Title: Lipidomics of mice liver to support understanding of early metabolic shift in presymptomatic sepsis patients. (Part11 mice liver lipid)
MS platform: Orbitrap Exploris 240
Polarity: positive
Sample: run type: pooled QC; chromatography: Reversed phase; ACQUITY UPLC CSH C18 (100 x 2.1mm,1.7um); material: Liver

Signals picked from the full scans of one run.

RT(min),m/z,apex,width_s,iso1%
6.78,740.522,2.3e7,7,49
6.79,771.573,5.5e6,9,-
6.81,845.528,5.6e6,12,-
6.83,770.570,1.1e7,11,-
6.84,914.195,5.5e6,23,57
6.86,913.197,5.9e6,23,-
6.98,832.585,2.0e8,9,54
6.99,854.567,1.0e7,7,59
7.00,836.544,1.1e7,8,52
7.13,772.292,2.2e7,7,74
7.14,744.260,4.9e8,7,69
7.14,667.177,6.1e6,7,68
7.14,800.322,5.7e6,6,77
7.18,760.200,9.1e6,6,60
7.19,732.554,5.1e7,10,43
7.19,536.165,1.3e7,7,45
7.25,904.591,7.6e7,7,54
7.25,887.564,1.9e7,7,50
7.25,627.535,1.5e7,6,42
7.26,786.581,1.3e7,8,18
7.28,782.569,2.3e9,8,49
7.28,202.078,2.0e7,9,10
7.28,858.599,8.8e6,8,55
7.29,764.522,5.2e8,8,48
7.32,786.504,6.0e6,11,50
7.35,804.551,2.7e7,14,52
7.35,820.524,7.0e6,14,53
7.45,830.567,1.1e7,8,53
7.46,880.261,2.1e7,5,77
7.46,908.293,1.1e7,6,87
7.46,816.262,8.2e6,6,77
7.46,894.277,8.2e6,5,75
7.48,760.201,8.9e7,6,70
7.49,852.230,7.9e7,6,77
7.50,808.585,3.4e8,10,52
7.50,817.193,1.1e7,7,79
7.50,820.584,1.0e7,7,53
7.50,836.198,8.2e6,7,81
7.51,686.219,5.5e6,8,-
7.52,790.537,1.1e8,8,48
7.52,812.544,1.5e7,8,54
7.56,202.078,2.3e7,9,11
7.57,758.569,3.7e9,9,46
7.57,203.086,5.6e6,8,-
7.61,769.556,5.4e6,8,91
7.62,1148.843,6.2e6,8,46
7.63,776.232,6.3e7,9,72
7.63,741.195,3.9e7,8,74
7.64,780.551,4.1e7,14,44
7.64,669.154,8.9e6,8,58
7.65,796.525,1.0e7,14,49
7.67,804.263,1.0e7,7,71
7.78,728.266,7.2e6,7,72
7.79,700.234,1.3e8,7,68
7.81,822.540,6.3e6,10,-
7.82,784.585,5.6e8,9,49
7.82,820.585,2.2e7,9,55
7.83,740.522,1.6e8,8,46
7.83,806.567,2.5e7,12,50
7.83,834.600,1.1e7,9,57
7.83,852.229,8.0e6,8,79
7.84,762.504,5.7e6,10,48
7.99,957.297,8.2e6,10,39
8.00,952.301,7.6e7,10,89
8.01,924.270,2.2e9,9,86
8.01,980.332,5.3e7,10,98
8.01,202.078,2.4e7,11,14
8.01,966.316,1.9e7,10,90
8.01,925.148,1.4e7,8,90
8.01,945.199,1.1e7,9,80
8.01,815.214,8.0e6,9,-
8.01,816.214,7.2e6,10,80
8.02,889.232,1.4e7,8,77
8.02,359.028,8.9e6,8,-
8.02,299.062,7.0e6,8,23
8.02,285.010,5.8e6,8,-
8.02,925.114,5.3e6,7,87
8.03,850.251,2.7e7,10,70
8.03,743.174,1.3e7,8,61
8.03,355.070,7.7e6,10,-
8.04,948.199,5.5e6,9,-
8.08,924.365,1.1e7,10,88
8.10,766.538,7.0e7,10,49
8.10,796.585,7.1e6,9,55
8.12,875.159,6.2e6,9,63
8.13,753.613,3.9e7,8,47
8.13,857.185,1.0e7,9,-
8.14,852.230,8.1e7,8,81
8.14,880.261,3.5e7,8,80
8.14,908.293,3.0e7,8,75
8.14,894.277,1.2e7,10,74
8.14,817.192,1.1e7,8,73
8.15,810.600,2.0e7,8,52
8.16,808.585,2.5e7,11,54
8.16,858.185,8.8e6,8,87
8.17,873.159,8.4e6,8,79
8.18,716.522,7.0e7,9,45
8.18,746.570,9.3e6,9,46
8.19,784.585,1.9e8,9,49
8.19,766.575,5.4e6,9,43
8.20,806.567,9.0e6,10,51
8.25,741.195,5.4e6,8,72
8.26,776.232,1.5e7,9,78
8.27,804.264,5.9e6,8,71
8.30,910.218,5.7e6,8,81
8.32,700.234,8.6e6,8,68
8.42,796.585,1.5e7,9,54
8.43,742.538,3.6e7,9,46
8.43,772.585,8.7e6,10,48
8.44,638.270,6.6e6,7,54
8.45,811.604,8.7e6,11,30
8.65,954.153,7.7e6,10,90
8.68,700.234,6.2e6,15,66
8.78,772.585,1.6e7,12,49
8.92,1104.170,1.1e7,12,107
8.96,810.601,1.1e7,10,50
8.96,724.528,6.9e6,10,47
9.01,834.600,4.1e8,8,54
9.02,856.582,2.1e7,9,53
9.02,891.212,6.7e6,8,84
9.02,872.556,5.6e6,8,56
9.03,928.249,6.6e6,9,52
9.08,1044.203,6.6e6,14,101
9.11,734.569,5.6e7,10,47
9.11,860.616,6.1e6,10,-
9.36,810.601,6.5e6,11,55
9.42,760.585,7.1e8,10,47
9.42,782.567,3.3e7,10,47
9.42,798.541,7.9e6,10,49
9.42,682.541,7.1e6,10,49
9.47,202.078,6.9e6,14,14
9.48,846.310,1.3e7,10,-
9.48,848.310,7.2e6,10,58
9.49,818.279,3.3e8,10,78
9.50,926.250,1.3e7,12,83
9.52,610.184,2.4e7,9,59
9.53,847.311,1.0e7,10,-
9.53,922.217,6.1e6,7,-
9.53,955.282,6.0e6,10,86
9.53,954.281,5.8e6,10,-
9.61,560.502,6.7e6,7,39
9.63,538.519,1.1e7,9,41
9.64,520.509,7.5e6,9,41
9.67,832.582,2.9e7,12,55
9.69,848.556,8.2e6,11,-
9.71,810.600,8.4e8,10,51
9.71,925.271,6.8e6,13,-
9.71,1104.170,6.0e6,10,108
9.72,792.554,1.3e8,9,53
9.73,786.601,8.7e7,12,48
9.74,924.270,8.2e6,12,-
9.79,834.220,3.6e7,9,82
9.79,836.616,2.7e7,10,55
9.80,894.186,1.1e8,9,84
9.80,950.249,6.7e6,9,85
9.83,922.217,1.9e7,9,87
9.83,936.233,7.6e6,9,88
10.10,786.600,1.0e9,10,50
10.10,202.078,7.9e6,10,11
10.11,808.582,3.9e7,12,48
10.11,984.236,2.7e7,10,94
10.12,824.556,9.6e6,12,50
10.17,812.616,2.4e7,12,48
10.19,1012.267,6.1e6,13,93
10.26,1044.203,2.9e7,10,98
10.36,774.253,6.8e7,9,71
10.36,862.251,2.0e7,8,76
10.37,876.266,5.3e6,8,79
10.39,834.220,1.5e8,10,81
10.41,817.193,1.5e7,9,80
10.42,848.616,5.6e6,9,53
10.45,1026.320,4.2e7,16,98
10.45,790.536,1.1e7,12,44
10.45,1019.217,7.8e6,12,96
10.45,355.070,5.6e6,10,23
10.46,768.554,2.6e8,10,49
10.46,999.426,8.8e6,12,88
10.46,359.028,5.3e6,12,-
10.47,998.289,1.4e9,12,93
10.47,999.153,9.7e6,12,90
10.47,999.180,7.4e6,12,98
10.48,1054.351,4.0e7,12,97
10.49,963.252,8.9e6,8,65
10.50,202.078,2.2e7,12,13
10.50,999.399,6.4e6,11,82
10.51,663.454,2.4e7,10,50
10.51,680.480,1.5e7,10,52
10.51,1040.336,1.1e7,14,96
10.52,736.543,6.5e7,10,52
10.55,708.512,1.6e7,9,55
10.55,722.528,7.4e6,10,-
10.56,794.569,6.1e6,10,54
10.67,984.237,2.3e7,11,93
10.85,634.541,2.4e7,10,43
10.85,834.220,1.4e7,11,80
10.86,639.496,2.2e7,9,-
10.87,662.572,9.1e6,9,48
10.89,655.470,1.5e7,9,41
10.89,640.499,9.6e6,9,23
10.90,812.616,3.9e7,11,53
